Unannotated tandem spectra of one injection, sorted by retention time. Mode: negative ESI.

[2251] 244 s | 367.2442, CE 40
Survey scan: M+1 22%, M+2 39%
**Strong, 40-100%** 162.0705, 229.2696, 230.2265, 301.7728

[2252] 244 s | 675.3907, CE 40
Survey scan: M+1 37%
**Strong, 40-100%** 61.9870
**Medium, 10-40%** 301.7936, 458.2822
**Weak, 0-10%** 137.9357, 246.2760, 475.4768

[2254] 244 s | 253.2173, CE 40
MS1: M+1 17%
**Strong, 40-100%** 253.2172
**Weak, 0-10%** 122.9073

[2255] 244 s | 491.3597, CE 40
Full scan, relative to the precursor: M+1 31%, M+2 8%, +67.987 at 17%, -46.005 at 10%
**Strong, 40-100%** 59.4462, 95.2629, 103.2701, 119.3630, 163.6639, 244.7656, 253.1066, 301.8035, 348.5600

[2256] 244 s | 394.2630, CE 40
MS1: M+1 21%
**Strong, 40-100%** 61.9870
**Medium, 10-40%** 59.0127, 301.7921, 328.2690, 366.2414, 372.8658
**Weak, 0-10%** 210.9444

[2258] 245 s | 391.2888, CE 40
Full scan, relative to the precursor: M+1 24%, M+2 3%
**Strong, 40-100%** 59.0125
**Weak, 0-10%** 53.0011, 95.9936, 98.8553, 159.9302, 331.2681, 377.7445

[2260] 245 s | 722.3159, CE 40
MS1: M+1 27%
**Strong, 40-100%** 301.7811, 311.9715, 321.3147, 365.3075, 383.3174
**Medium, 10-40%** 300.0377

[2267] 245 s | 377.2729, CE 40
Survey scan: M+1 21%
**Strong, 40-100%** 53.9157, 214.9713, 301.7976
**Medium, 10-40%** 86.1149

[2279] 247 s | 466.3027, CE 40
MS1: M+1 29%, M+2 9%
**Strong, 40-100%** 61.9872, 153.1703, 301.7997, 311.3265
**Medium, 10-40%** 55.8946

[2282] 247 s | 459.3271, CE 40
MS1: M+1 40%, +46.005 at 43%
**Strong, 40-100%** 459.3266
**Medium, 10-40%** 301.7824
**Weak, 0-10%** 59.5024, 63.4293, 74.5265, 92.5606, 104.2770, 131.5216, 132.6319, 151.3943, 421.5830

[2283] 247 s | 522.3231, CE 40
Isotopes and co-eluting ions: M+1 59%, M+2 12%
**Strong, 40-100%** 61.9871
**Weak, 0-10%** 111.0778, 220.9443, 301.8060, 318.6814

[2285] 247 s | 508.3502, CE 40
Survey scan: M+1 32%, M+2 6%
**Strong, 40-100%** 61.9870
**Medium, 10-40%** 56.9139, 79.8998, 125.0148, 301.7943

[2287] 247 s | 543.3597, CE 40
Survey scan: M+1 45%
**Strong, 40-100%** 83.0239
**Medium, 10-40%** 301.7871, 429.9366
**Weak, 0-10%** 59.9739, 209.1252, 213.7738, 338.3791

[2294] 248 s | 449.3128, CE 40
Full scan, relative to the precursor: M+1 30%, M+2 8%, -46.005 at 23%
**Strong, 40-100%** 217.0020, 301.7761, 301.8096, 314.2299, 332.9331, 381.3166, 395.3912

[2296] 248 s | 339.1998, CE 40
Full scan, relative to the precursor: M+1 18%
**Strong, 40-100%** 183.0107, 339.2000
**Weak, 0-10%** 105.0899, 105.1003, 144.0005, 227.0440, 304.0146

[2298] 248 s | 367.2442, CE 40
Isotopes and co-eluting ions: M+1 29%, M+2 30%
**Strong, 40-100%** 59.0126, 79.9551, 84.0131, 202.9863, 289.0790

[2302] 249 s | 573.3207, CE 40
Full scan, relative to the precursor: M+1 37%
**Strong, 40-100%** 68.9947, 112.9845, 301.7868
**Medium, 10-40%** 386.3447

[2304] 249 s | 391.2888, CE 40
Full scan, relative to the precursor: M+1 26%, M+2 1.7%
**Strong, 40-100%** 59.0125
**Weak, 0-10%** 62.9635, 69.0820, 100.9270, 301.7693, 301.8026, 331.2693

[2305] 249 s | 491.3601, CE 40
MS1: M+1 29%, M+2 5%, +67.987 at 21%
**Strong, 40-100%** 187.8385, 301.7980, 472.6988
**Medium, 10-40%** 60.0404, 79.9339, 83.9878, 99.9743, 112.8692, 172.9882, 175.7927, 192.9000, 220.7635, 230.2255, 265.9118, 271.3035, 299.3667, 355.1539, 384.7223, 390.8060, 394.8107, 404.2662, 469.8184

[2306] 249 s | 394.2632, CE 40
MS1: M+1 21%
**Strong, 40-100%** 61.9871
**Medium, 10-40%** 59.0128, 68.8345, 89.4176, 91.1700, 105.1514, 257.3748, 301.7802

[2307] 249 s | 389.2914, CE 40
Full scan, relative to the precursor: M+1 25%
**Strong, 40-100%** 59.0127
**Medium, 10-40%** 50.5617, 59.6381, 65.4212, 69.8345, 74.1482, 158.8071, 268.3843, 269.4947, 301.7777

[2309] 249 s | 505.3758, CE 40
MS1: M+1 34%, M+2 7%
**Strong, 40-100%** 59.0125, 459.3269
**Weak, 0-10%** 51.0308, 113.9055, 126.0792, 168.0394, 235.8383, 301.7946, 419.3181, 451.9178

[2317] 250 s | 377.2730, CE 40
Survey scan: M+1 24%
**Strong, 40-100%** 94.7510, 119.5181, 134.1015, 157.0267, 301.8041

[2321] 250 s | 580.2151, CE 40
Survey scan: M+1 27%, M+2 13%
**Strong, 40-100%** 255.2331
**Medium, 10-40%** 143.0359, 301.7902, 580.2151
**Weak, 0-10%** 244.8962, 280.1784

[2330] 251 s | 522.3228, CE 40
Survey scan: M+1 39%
**Strong, 40-100%** 61.9872
**Medium, 10-40%** 301.7733, 301.8127, 405.2190, 429.8088

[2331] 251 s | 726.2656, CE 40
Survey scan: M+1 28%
**Strong, 40-100%** 112.9851, 261.0767, 284.2614, 301.7874
**Medium, 10-40%** 68.9948, 133.9168, 175.9969, 302.3362, 324.2402, 327.8909, 389.9220, 675.9760

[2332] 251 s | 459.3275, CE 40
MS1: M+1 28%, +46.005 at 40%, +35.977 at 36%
**Strong, 40-100%** 459.3270
**Medium, 10-40%** 301.7958
**Weak, 0-10%** 99.8922, 293.8320, 342.6544, 443.6965

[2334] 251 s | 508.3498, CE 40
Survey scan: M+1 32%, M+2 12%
**Strong, 40-100%** 61.9870
**Medium, 10-40%** 95.1309, 150.1065, 301.8014

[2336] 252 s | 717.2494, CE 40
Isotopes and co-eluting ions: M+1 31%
**Strong, 40-100%** 61.9871
**Weak, 0-10%** 50.9139, 68.0540, 277.2317, 562.1198

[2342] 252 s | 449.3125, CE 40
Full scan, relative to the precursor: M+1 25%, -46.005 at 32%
**Strong, 40-100%** 90.0578, 145.0787, 155.9387, 218.9766

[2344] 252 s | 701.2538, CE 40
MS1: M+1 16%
**Strong, 40-100%** 61.9871
**Medium, 10-40%** 82.9897, 125.0534, 211.2361, 301.7778, 503.5995

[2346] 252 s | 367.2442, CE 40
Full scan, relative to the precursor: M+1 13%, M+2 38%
**Strong, 40-100%** 79.9237, 162.9832, 301.7859

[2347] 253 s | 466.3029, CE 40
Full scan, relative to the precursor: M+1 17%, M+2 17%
**Strong, 40-100%** 61.9872, 163.0206, 188.5273, 193.4690, 301.8065
**Medium, 10-40%** 54.6801, 88.2796

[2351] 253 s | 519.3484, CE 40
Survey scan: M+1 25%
**Strong, 40-100%** 459.3306
**Medium, 10-40%** 96.9021, 114.0328, 301.8013, 373.2652

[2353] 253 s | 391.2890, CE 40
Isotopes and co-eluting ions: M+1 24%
**Strong, 40-100%** 59.0125
**Weak, 0-10%** 66.0188, 137.0251, 301.7867, 331.2691

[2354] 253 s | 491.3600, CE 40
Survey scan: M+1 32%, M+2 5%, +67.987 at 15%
**Strong, 40-100%** 162.1854, 296.1392, 301.7781, 301.8096

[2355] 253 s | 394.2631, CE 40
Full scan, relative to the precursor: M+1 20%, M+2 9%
**Strong, 40-100%** 61.9870
**Medium, 10-40%** 50.1300, 53.8675, 60.2907, 85.7286, 110.4037, 151.4562, 175.7495, 301.8044

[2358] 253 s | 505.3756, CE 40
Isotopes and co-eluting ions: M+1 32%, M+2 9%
**Strong, 40-100%** 59.0125
**Weak, 0-10%** 166.0723, 301.7930, 329.7497, 384.1285, 445.3568, 459.3268

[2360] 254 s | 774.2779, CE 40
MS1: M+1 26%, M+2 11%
**Strong, 40-100%** 339.3273, 664.3110
**Medium, 10-40%** 301.8079, 324.1222
**Weak, 0-10%** 61.9869, 82.9626, 117.1390, 152.0322, 178.0649, 199.0056, 361.2899

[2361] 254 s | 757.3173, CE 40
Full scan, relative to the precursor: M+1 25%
**Strong, 40-100%** 61.9870
**Medium, 10-40%** 65.5258, 301.7799, 350.5510, 634.3691

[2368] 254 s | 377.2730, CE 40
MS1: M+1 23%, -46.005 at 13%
**Strong, 40-100%** 52.8204, 75.0428, 107.6580, 301.7789

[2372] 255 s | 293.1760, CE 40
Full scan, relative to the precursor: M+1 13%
**Strong, 40-100%** 193.1592, 220.1460, 221.1539, 236.1047, 293.1782
**Medium, 10-40%** 96.9591, 136.0890, 192.1150, 249.1869, 274.8816
**Weak, 0-10%** 79.9564, 177.0927, 178.8509, 205.1233, 233.7659

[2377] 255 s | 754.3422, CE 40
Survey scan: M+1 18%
**Strong, 40-100%** 59.0127
**Medium, 10-40%** 61.9872, 69.9148, 312.1763

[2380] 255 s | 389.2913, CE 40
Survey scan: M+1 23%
**Strong, 40-100%** 59.0127
**Medium, 10-40%** 51.1670, 58.5325, 65.7610, 68.2551, 121.9713

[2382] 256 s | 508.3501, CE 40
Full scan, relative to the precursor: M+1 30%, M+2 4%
**Strong, 40-100%** 61.9871
**Medium, 10-40%** 112.0520, 301.7846, 339.2838, 442.7775

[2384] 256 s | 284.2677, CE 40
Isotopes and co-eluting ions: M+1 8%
**Strong, 40-100%** 284.2679
**Weak, 0-10%** 54.0153, 62.8918, 93.9220

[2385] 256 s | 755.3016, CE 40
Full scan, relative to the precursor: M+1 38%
**Strong, 40-100%** 61.9871
**Medium, 10-40%** 59.0126, 286.7307, 301.7988, 326.2124, 431.1291, 646.9224, 728.5300
**Weak, 0-10%** 54.0011, 89.9921

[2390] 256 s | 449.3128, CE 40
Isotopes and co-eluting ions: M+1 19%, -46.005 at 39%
**Strong, 40-100%** 107.8957, 268.1607, 301.7975, 413.8029

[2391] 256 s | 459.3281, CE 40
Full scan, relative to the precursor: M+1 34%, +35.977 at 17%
**Strong, 40-100%** 459.3263
**Medium, 10-40%** 301.7901
**Weak, 0-10%** 100.9219, 178.1175, 250.7887

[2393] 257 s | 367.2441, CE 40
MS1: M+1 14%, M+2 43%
**Strong, 40-100%** 55.9841, 95.1035, 114.0943, 301.7985

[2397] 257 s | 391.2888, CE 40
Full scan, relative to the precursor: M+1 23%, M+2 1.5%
**Strong, 40-100%** 59.0125
**Weak, 0-10%** 193.1948, 204.9582, 301.7841, 301.8178, 331.2691

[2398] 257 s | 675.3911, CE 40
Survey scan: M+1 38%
**Strong, 40-100%** 61.9871
**Medium, 10-40%** 50.1860, 57.3675, 71.1832, 131.6802, 171.7646, 215.5557, 239.5946, 301.7731, 301.8137
**Weak, 0-10%** 54.1530

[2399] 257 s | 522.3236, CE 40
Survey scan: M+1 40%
**Strong, 40-100%** 61.9870
**Medium, 10-40%** 55.9480, 205.8860, 222.1539, 227.9162, 301.7836

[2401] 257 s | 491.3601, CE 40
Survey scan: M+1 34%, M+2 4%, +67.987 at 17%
**Strong, 40-100%** 177.0941, 246.0418, 261.0298, 301.7957, 343.7757

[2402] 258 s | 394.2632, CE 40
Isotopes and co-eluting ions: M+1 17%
**Strong, 40-100%** 61.9870, 301.7849
**Medium, 10-40%** 59.0129, 59.2735

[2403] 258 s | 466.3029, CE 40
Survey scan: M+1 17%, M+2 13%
**Strong, 40-100%** 59.0128, 61.8971, 61.9186, 61.9872, 92.0286, 117.0173, 301.8049
**Medium, 10-40%** 69.0094, 126.0594

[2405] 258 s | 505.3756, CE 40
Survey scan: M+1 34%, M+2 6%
**Strong, 40-100%** 59.0125
**Medium, 10-40%** 301.7997
**Weak, 0-10%** 61.0162, 96.1298, 335.6671, 390.7704, 445.3514

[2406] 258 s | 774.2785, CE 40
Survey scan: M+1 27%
**Strong, 40-100%** 61.9873, 301.7968, 311.9752
**Medium, 10-40%** 280.0817, 315.9613, 339.3251, 492.0426

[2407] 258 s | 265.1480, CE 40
**Strong, 40-100%** 96.9589, 265.1482
**Weak, 0-10%** 54.9706, 107.0100, 247.7761

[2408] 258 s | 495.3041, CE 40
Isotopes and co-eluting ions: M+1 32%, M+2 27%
**Strong, 40-100%** 301.8035, 345.3508, 459.3291
**Medium, 10-40%** 246.8833

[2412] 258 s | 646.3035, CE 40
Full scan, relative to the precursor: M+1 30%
**Strong, 40-100%** 68.9946, 112.9845, 301.7737
**Medium, 10-40%** 135.9537

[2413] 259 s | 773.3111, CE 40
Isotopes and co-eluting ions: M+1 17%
**Strong, 40-100%** 61.9871
**Medium, 10-40%** 145.8506, 151.1623, 206.2457, 298.1789, 301.8091

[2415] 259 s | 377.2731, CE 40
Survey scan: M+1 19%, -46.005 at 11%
**Strong, 40-100%** 55.3257, 64.6122, 130.8566, 301.7967
**Medium, 10-40%** 115.7006

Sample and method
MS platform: Thermo Q Exactive HF hybrid Orbitrap
Run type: blank
Study: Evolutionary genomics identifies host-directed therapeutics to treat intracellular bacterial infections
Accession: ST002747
